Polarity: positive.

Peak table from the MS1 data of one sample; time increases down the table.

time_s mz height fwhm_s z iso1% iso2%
1056 689.510 7.3e1 8 - - -
1056 675.502 6.7e1 7 - - -
1056 472.369 4.2e1 3 - - -
1056 568.552 1.3e2 11 - - -
1056 105.955 1.2e2 13 - - -
1056 599.496 1.1e2 4 - - -
1056 540.433 7.5e1 6 - - -
1056 661.478 7.0e1 8 - - -
1056 385.278 6.1e1 8 - - -
1056 583.570 6.1e1 8 - - -
1056 556.548 5.1e1 6 - - -
1056 331.204 4.3e1 11 - - -
1057 443.322 1.2e2 15 - - -
1057 559.470 1.0e2 6 - - -
1057 371.268 8.6e1 9 - - -
1057 215.125 7.2e1 6 - - -
1057 359.227 5.8e1 6 - - -
1057 751.499 5.6e1 4 - - -
1057 544.461 1.3e2 8 - - -
1057 533.351 1.2e2 11 - - -
1057 217.102 1.2e2 45 - - -
1057 781.161 1.1e2 4 - - -
1057 313.229 1.1e2 16 - - -
1057 463.380 1.1e2 4 - - -
1057 733.524 9.0e1 5 - - -
1057 575.402 8.4e1 6 - - -
1057 707.479 8.1e1 5 - - -
1057 745.561 6.5e1 3 - - -
1057 470.449 5.6e1 3 - - -
1057 413.268 5.2e1 3 - - -
1058 640.539 1.3e2 10 - - -
1058 790.214 1.1e2 3 - - -
1058 408.340 6.8e1 5 - - -
1058 621.399 6.2e1 3 - - -
1058 505.299 5.0e1 6 - - -
1058 355.276 4.1e1 3 - - -
1058 791.216 8.8e1 5 1 77 -
1058 717.524 6.7e1 5 - - -
1058 532.342 4.9e1 4 - - -
1058 689.652 4.3e1 5 - - -
1058 877.671 4.2e1 5 - - -
1058 432.333 3.3e1 4 - - -
1059 658.592 1.1e2 13 - - -
1059 668.571 9.1e1 6 - - -
1059 663.453 8.5e1 4 - - -
1059 488.385 7.9e1 4 - - -
1059 474.371 6.7e1 6 - - -
1059 734.539 5.8e1 4 - - -
1059 503.322 4.7e1 5 - - -
1059 674.615 1.3e2 4 - - -
1059 598.502 1.2e2 10 - - -
1059 464.402 1.1e2 10 - - -
1059 678.656 9.2e1 5 - - -
1059 710.616 7.7e1 5 - - -
1059 702.652 7.4e1 9 - - -
1059 689.493 7.4e1 4 - - -
1059 675.633 6.4e1 5 - - -
1059 259.147 3.8e1 5 - - -
1060 598.516 1.2e2 7 - - -
1060 596.482 1.1e2 4 - - -
1060 433.341 7.4e1 16 - - -
1060 716.658 6.7e1 5 - - -
1060 760.564 6.2e1 6 - - -
1060 677.651 5.8e1 9 - - -
1060 623.485 5.2e1 4 - - -
1060 616.551 1.3e2 3 - - -
1060 466.416 1.2e2 13 - - -
1060 676.632 1.2e2 6 - - -
1060 609.581 1.1e2 11 - - -
1060 664.647 1.1e2 6 - - -
1060 516.425 1.0e2 7 - - -
1060 541.433 9.5e1 4 - - -
1060 655.545 8.7e1 7 - - -
1060 412.367 5.6e1 3 - - -
1061 517.424 1.3e2 13 - - -
1061 554.538 1.3e2 6 1 48 -
1061 664.635 1.2e2 5 - - -
1061 443.327 1.2e2 5 - - -
1061 459.333 1.2e2 21 - - -
1061 525.490 1.2e2 15 - - -
1061 512.492 9.5e1 6 - - -
1061 645.574 9.0e1 4 - - -
1061 408.346 8.6e1 3 - - -
1061 569.568 5.7e1 6 - - -
1061 381.320 4.5e1 4 - - -
1061 475.381 1.3e2 48 - - -
1061 561.488 1.2e2 12 - - -
1061 712.595 1.2e2 11 - - -
1061 417.292 8.1e1 4 - - -
1061 742.626 7.4e1 4 - - -
1061 540.422 7.2e1 5 - - -
1061 470.443 6.8e1 6 - - -
1061 611.603 6.7e1 7 - - -
1061 597.595 6.3e1 8 - - -
1062 518.445 1.4e2 18 - - -
1062 479.418 1.2e2 16 - - -
1062 657.535 1.1e2 3 - - -
1062 481.426 1.1e2 12 - - -
1062 449.364 1.0e2 8 - - -
1062 641.528 1.0e2 5 - - -
1062 596.470 8.1e1 3 - - -
1062 719.523 7.1e1 7 - - -
1062 498.489 6.8e1 6 - - -
1062 747.545 6.6e1 3 - - -
1062 744.551 5.5e1 4 - - -
1062 470.454 4.6e1 4 - - -
1062 403.291 3.3e1 3 - - -
1062 662.622 1.3e2 7 1 65 -
1062 591.536 1.3e2 10 - - -
1062 579.534 1.3e2 7 - - -
1062 612.502 1.2e2 6 - - -
1062 479.409 1.2e2 8 - - -
1062 533.462 1.1e2 12 - - -
1062 501.392 1.0e2 16 - - -
1062 417.299 7.5e1 5 - - -
1062 898.735 7.4e1 11 1 77 -
1062 660.472 7.2e1 10 - - -
1062 661.475 6.5e1 3 - - -
1062 367.306 5.3e1 5 - - -
1063 480.430 1.3e2 27 - - -
1063 563.510 1.3e2 4 - - -
1063 491.412 1.2e2 23 - - -
1063 463.379 1.2e2 7 - - -
1063 513.403 1.1e2 7 - - -
1063 451.381 1.1e2 21 - - -
1063 626.534 9.4e1 6 - - -
1063 474.380 7.4e1 6 - - -
1063 489.317 7.2e1 6 - - -
1063 338.334 5.3e1 14 - - -
1063 383.323 4.7e1 7 - - -
1063 530.430 1.3e2 6 - - -
1063 584.474 1.3e2 3 - - -
1063 473.356 1.2e2 6 - - -
1063 654.564 1.2e2 6 - - -
1063 526.508 1.2e2 6 - - -
1063 568.558 1.2e2 4 - - -
1063 559.461 1.2e2 7 - - -
1063 502.402 9.2e1 5 - - -
1063 488.393 8.8e1 9 - - -
1063 726.606 8.8e1 2 - - -
1063 497.462 7.8e1 3 - - -
1063 732.543 7.7e1 7 - - -
1063 528.533 4.9e1 3 - - -
1064 485.369 1.4e2 5 - - -
1064 575.501 1.2e2 13 - - -
1064 597.481 1.1e2 11 - - -
1064 499.386 1.1e2 19 - - -
1064 595.471 1.1e2 9 - - -
1064 461.365 9.9e1 20 - - -
1064 423.347 9.4e1 10 - - -
1064 408.342 8.5e1 6 - - -
1064 471.350 6.1e1 12 - - -
1064 381.314 6.0e1 5 - - -
1064 368.299 5.9e1 13 - - -
1064 789.600 4.4e1 6 - - -
1064 872.701 4.1e1 5 - - -
1064 540.529 1.4e2 10 - - -
1064 543.432 1.3e2 9 - - -
1064 521.458 1.2e2 5 - - -
1064 545.456 1.2e2 8 - - -
1064 672.605 1.1e2 6 - - -
1064 621.588 1.1e2 6 - - -
1064 439.374 9.3e1 4 - - -
1064 511.479 9.3e1 5 - - -
1064 498.480 8.4e1 4 - - -
1064 395.326 8.3e1 30 - - -
1064 394.329 7.9e1 12 - - -
1064 705.504 7.3e1 4 - - -
1064 405.307 7.1e1 13 - - -
1064 434.355 5.9e1 8 - - -
1064 906.228 5.1e1 4 - - -
1064 542.539 4.0e1 5 - - -
1064 734.712 3.7e1 4 - - -
1064 472.359 3.7e1 4 - - -
1065 557.448 1.3e2 4 - - -
1065 544.454 1.2e2 12 - - -
1065 466.407 1.2e2 5 - - -
1065 504.431 1.2e2 12 - - -
1065 553.526 1.2e2 6 - - -
1065 489.390 1.1e2 6 - - -
1065 467.412 1.1e2 8 - - -
1065 641.526 1.0e2 3 - - -
1065 596.487 9.6e1 3 - - -
1065 555.436 8.6e1 10 - - -
1065 969.595 6.0e1 3 - - -
1065 457.340 5.6e1 9 - - -
1065 523.839 5.5e1 10 - - -
1065 689.639 5.3e1 4 - - -
1065 843.644 3.7e1 4 - - -
1065 527.521 3.7e1 4 - - -
1065 465.397 1.3e2 7 - - -
1065 657.546 1.2e2 4 - - -
1065 638.622 1.2e2 5 - - -
1065 493.431 1.2e2 8 - - -
1065 530.440 1.1e2 10 - - -
1065 407.321 1.1e2 16 - - -
1065 540.423 9.7e1 4 - - -
1065 583.466 9.6e1 6 - - -
1065 439.382 9.5e1 9 - - -
1065 437.366 9.0e1 11 - - -
1065 462.383 8.1e1 4 - - -
1065 728.562 7.9e1 4 - - -
1065 801.592 5.2e1 8 - - -
1065 611.169 5.0e1 4 - - -
1065 355.279 4.8e1 4 - - -
1065 817.626 3.9e1 3 - - -
1066 658.495 1.3e2 11 - - -
1066 702.522 1.3e2 4 - - -
1066 453.395 1.2e2 23 - - -
1066 447.343 1.1e2 11 - - -
1066 451.386 1.0e2 9 - - -
1066 431.321 9.9e1 10 - - -
1066 476.401 9.8e1 21 - - -
1066 433.335 9.5e1 13 - - -
1066 512.499 9.2e1 5 - - -
1066 450.387 8.9e1 23 - - -
1066 692.662 8.8e1 6 - - -
1066 391.279 7.0e1 11 - - -
1066 215.122 5.8e1 12 - - -
1066 352.297 5.1e1 6 - - -
1066 354.279 4.7e1 7 - - -
1067 533.454 1.3e2 7 - - -
1067 491.415 1.3e2 4 - - -
1067 419.321 1.2e2 17 - - -
1067 477.398 1.2e2 12 - - -
1067 643.535 1.2e2 3 - - -
1067 459.339 1.1e2 4 - - -
1067 515.408 1.1e2 13 - - -
1067 409.342 1.1e2 11 - - -
1067 595.573 1.0e2 6 - - -
1067 411.345 1.0e2 6 - - -
1067 435.355 8.5e1 18 - - -
1067 791.577 5.9e1 5 - - -
1067 532.333 5.8e1 4 - - -
1067 907.217 5.3e1 4 - - -
1067 558.470 1.3e2 10 - - -
1067 397.333 9.9e1 6 - - -
1067 661.617 7.5e1 3 - - -
1067 393.312 7.4e1 4 - - -
1067 514.408 6.9e1 3 - - -
1067 610.167 6.8e1 3 - - -
1067 739.582 6.2e1 4 - - -
1067 906.218 5.4e1 6 - - -
1068 649.608 9.5e1 4 - - -
1068 336.289 6.0e1 4 - - -
1068 367.312 5.2e1 3 - - -
1069 104.009 1.3e2 2 - - -
1069 508.810 5.8e1 3 - - -
1070 447.780 1.2e2 4 - - -
1070 137.966 6.9e1 5 - - -
1070 445.775 6.6e1 3 - - -
1071 300.891 1.3e2 9 - - -
1071 301.888 5.8e1 7 - - -
1072 199.981 1.1e2 4 - - -
1072 130.009 1.1e2 11 - - -
1072 201.976 3.5e1 3 - - -
1072 417.794 3.1e1 5 - - -
1072 125.961 8.7e1 9 - - -
1072 253.839 5.7e1 4 - - -
1072 112.960 5.6e1 6 - - -
1073 277.856 9.7e1 6 - - -
1073 155.985 6.4e1 8 - - -
1073 140.959 6.2e1 19 - - -
1073 163.992 5.4e1 9 - - -
1073 200.994 4.6e1 3 - - -
1073 307.867 4.1e1 7 - - -
1073 420.773 3.7e1 9 - - -
1073 332.875 3.0e1 3 - - -
1073 277.862 1.1e2 4 - - -
1073 312.877 4.6e1 4 - - -
1073 111.522 4.2e1 6 - - -
1073 286.874 3.1e1 4 - - -
1074 416.774 3.6e1 6 - - -
1074 271.881 7.5e1 5 - - -
1074 512.807 6.3e1 6 - - -
1074 153.001 5.2e1 5 - - -
1074 131.971 4.6e1 16 - - -
1074 176.974 4.6e1 8 - - -
1074 109.021 4.5e1 12 - - -
1074 373.783 3.3e1 8 - - -
1075 110.520 9.0e1 13 - - -
1075 453.769 8.3e1 12 1 22 -
1075 254.857 7.1e1 5 - - -
1075 276.887 5.3e1 4 - - -
1075 297.875 1.3e2 11 - - -
1075 138.997 6.1e1 11 - - -
1075 195.997 3.6e1 6 - - -
1075 143.043 3.5e1 11 - - -
1076 126.963 5.4e1 6 - - -
1076 404.790 5.2e1 6 - - -
1076 102.015 5.1e1 10 - - -
1076 312.881 4.2e1 6 - - -
1076 152.953 3.2e1 7 - - -
1076 169.978 1.0e2 14 - - -
1076 156.971 8.9e1 6 - - -
1076 180.990 6.1e1 8 - - -
1076 288.882 5.9e1 4 - - -
1076 246.935 4.1e1 8 - - -
1077 147.969 1.3e2 16 - - -
1077 275.884 1.1e2 15 - - -
1077 136.461 3.5e1 11 - - -
1077 263.864 7.7e1 13 - - -
1077 406.784 3.7e1 6 - - -
1078 408.774 1.3e2 14 - - -
1078 288.886 6.8e1 6 - - -
1078 597.631 4.5e1 9 1 55 36
1078 404.799 4.4e1 2 - - -
1079 102.013 4.5e1 22 - - -
1079 480.707 7.2e1 12 - - -
1079 156.969 7.1e1 14 - - -
1079 112.963 5.2e1 9 - - -
1079 129.955 3.0e1 4 - - -
1080 256.880 7.3e1 5 - - -
1080 247.940 6.9e1 15 - - -
1080 200.995 5.1e1 7 - - -
1080 305.889 4.7e1 6 - - -
1080 244.865 4.6e1 9 - - -
1080 247.860 3.9e1 5 - - -
1080 143.048 3.1e1 6 - - -
1081 318.786 6.7e1 8 - - -
1081 361.795 4.4e1 11 - - -
1081 126.968 4.4e1 10 - - -
1081 114.968 1.2e2 20 - - -
1081 184.983 6.7e1 8 - - -
1082 509.702 4.8e1 17 - - -
1082 272.892 4.1e1 5 - - -
1082 184.987 7.9e1 6 - - -
1082 256.884 6.6e1 4 - - -
1083 276.889 6.0e1 8 - - -
1084 259.888 8.4e1 7 - - -
1085 247.868 3.4e1 3 - - -
1086 153.954 4.3e1 5 - - -
1086 263.861 4.2e1 10 - - -
1086 241.883 3.2e1 4 - - -
1087 145.933 5.0e1 12 - - -
1087 169.975 3.4e1 5 - - -
1088 303.878 3.8e1 6 - - -
1091 408.780 4.7e1 6 - - -
1092 259.881 4.1e1 4 - - -
1096 139.964 7.0e1 11 - - -
1096 111.020 3.2e1 11 - - -
1099 263.864 4.1e1 5 - - -
1101 118.944 5.8e1 6 - - -
1102 159.967 4.9e1 14 - - -
1108 246.859 5.2e1 11 - - -
1111 258.878 5.3e1 7 - - -
1113 114.965 3.2e1 9 - - -
1114 145.929 5.2e1 23 - - -
1114 258.882 4.2e1 4 1 18 -
1116 139.963 3.9e1 13 - - -
1117 143.959 6.0e1 10 - - -
1118 159.964 3.6e1 4 - - -
1119 135.946 5.7e1 16 - - -
1119 128.952 5.2e1 5 - - -
1122 146.937 5.6e1 32 - - -
1123 100.932 3.1e1 26 - - -
1123 246.861 3.6e1 11 - - -
1127 186.956 3.6e1 6 - - -
1128 143.958 5.0e1 10 - - -
1128 128.949 3.8e1 13 - - -
1129 143.961 6.2e1 17 - - -
1129 139.968 3.1e1 6 - - -
1130 158.000 3.1e1 19 - - -
1133 142.963 3.2e1 9 - - -
1136 186.954 3.3e1 14 - - -
1137 107.950 4.2e1 26 - - -
1137 128.954 4.3e1 9 - - -
1138 106.991 3.3e1 31 - - -
1140 146.939 5.2e1 12 - - -
1142 107.952 4.4e1 16 - - -
1149 163.940 3.6e1 15 - - -
1152 128.948 5.0e1 3 - - -
1153 146.937 6.6e1 13 - - -
1157 128.952 4.5e1 5 - - -
1157 163.943 3.2e1 5 - - -
1160 107.952 3.6e1 5 - - -
1161 158.959 7.0e1 4 - - -
1162 145.935 5.3e1 6 - - -
1167 145.931 6.3e1 35 - - -
